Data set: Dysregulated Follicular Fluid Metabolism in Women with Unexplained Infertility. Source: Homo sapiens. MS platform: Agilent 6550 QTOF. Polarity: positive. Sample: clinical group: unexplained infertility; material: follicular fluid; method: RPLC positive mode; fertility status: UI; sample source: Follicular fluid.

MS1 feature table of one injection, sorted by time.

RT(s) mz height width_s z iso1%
380 474.323 4.7e3 14 - -
380 354.262 3.7e3 44 - -
380 205.157 3.3e3 76 - -
380 116.107 2.4e3 14 - -
380 370.254 2.1e3 38 - -
380 446.319 2.0e3 18 - -
380 148.112 1.9e3 38 - -
385 330.261 1.2e4 34 - -
385 291.194 1.0e4 57 - -
385 434.778 9.3e3 17 2 63
385 230.246 7.6e3 63 - -
385 309.203 6.6e3 51 - -
385 372.271 4.5e3 54 - -
385 133.064 3.8e3 107 - -
385 425.307 3.5e3 17 - -
385 220.172 2.6e3 27 - -
385 241.157 2.2e3 24 - -
385 177.163 2.2e3 48 - -
385 359.219 1.8e3 21 - -
385 299.199 1.8e3 31 - -
388 604.350 1.2e4 13 - -
388 135.080 1.1e4 48 - -
388 277.179 1.0e4 34 - -
388 150.104 9.9e3 13 - -
388 609.305 9.7e3 13 - -
388 437.309 8.9e3 34 - -
388 281.137 8.5e3 34 - -
388 441.206 6.7e3 34 - -
388 191.142 6.4e3 84 - -
388 343.189 5.0e3 14 - -
388 308.195 4.6e3 31 - -
388 414.228 4.4e3 27 - -
388 293.176 4.1e3 28 - -
388 453.166 3.7e3 31 - -
388 442.207 3.5e3 28 - -
388 231.136 3.5e3 30 - -
388 389.258 2.7e3 27 - -
388 289.176 2.6e3 66 - -
388 508.359 2.6e3 20 - -
388 318.279 2.5e3 13 - -
388 415.150 2.5e3 24 - -
388 104.061 2.3e3 24 - -
388 206.162 2.1e3 45 - -
388 319.187 2.0e3 41 - -
391 548.360 1.3e4 13 - -
391 474.283 1.2e4 31 1 33
391 358.256 1.1e4 27 1 24
391 107.085 1.1e4 43 - -
391 288.154 1.0e4 37 - -
391 195.099 1.0e4 41 - -
391 504.275 8.1e3 16 - -
391 269.164 7.3e3 28 - -
391 438.316 6.5e3 24 - -
391 485.271 4.9e3 24 - -
391 295.116 4.5e3 34 - -
391 494.254 3.8e3 21 - -
391 403.173 3.6e3 45 - -
391 459.220 2.9e3 20 - -
391 241.202 2.9e3 20 - -
391 564.241 2.4e3 28 - -
394 346.292 1.3e4 23 1 21
394 190.125 1.2e4 13 - -
394 121.101 1.2e4 50 - -
394 195.086 1.1e4 54 - -
394 317.210 1.1e4 21 - -
394 477.264 1.1e4 16 - -
394 387.250 9.4e3 24 - -
394 331.129 9.4e3 26 - -
394 119.049 7.9e3 97 - -
394 103.054 6.4e3 111 - -
394 480.401 6.1e3 28 1 40
394 366.261 4.9e3 50 - -
394 571.319 4.8e3 26 - -
394 161.095 4.8e3 58 - -
394 397.199 4.2e3 34 - -
394 200.200 3.4e3 31 - -
394 420.216 3.4e3 21 - -
394 518.347 3.2e3 17 - -
394 285.214 2.3e3 44 - -
394 271.167 2.2e3 80 - -
398 149.131 1.1e4 28 - -
398 253.213 6.9e3 36 - -
398 221.152 6.7e3 48 - -
398 244.225 6.3e3 34 - -
398 240.230 5.6e3 30 - -
398 162.127 5.1e3 20 - -
398 345.261 4.9e3 20 - -
398 290.267 4.5e3 37 - -
398 221.188 3.6e3 107 - -
398 263.198 2.8e3 125 - -
398 530.294 2.7e3 20 - -
398 127.100 2.7e3 23 - -
398 417.331 2.5e3 17 - -
398 156.137 2.5e3 13 - -
398 224.199 2.4e3 26 - -
398 214.215 2.3e3 27 - -
398 368.243 1.7e3 27 - -
401 386.287 1.4e4 50 1 32
401 648.376 1.1e4 13 - -
401 343.291 1.0e4 20 - -
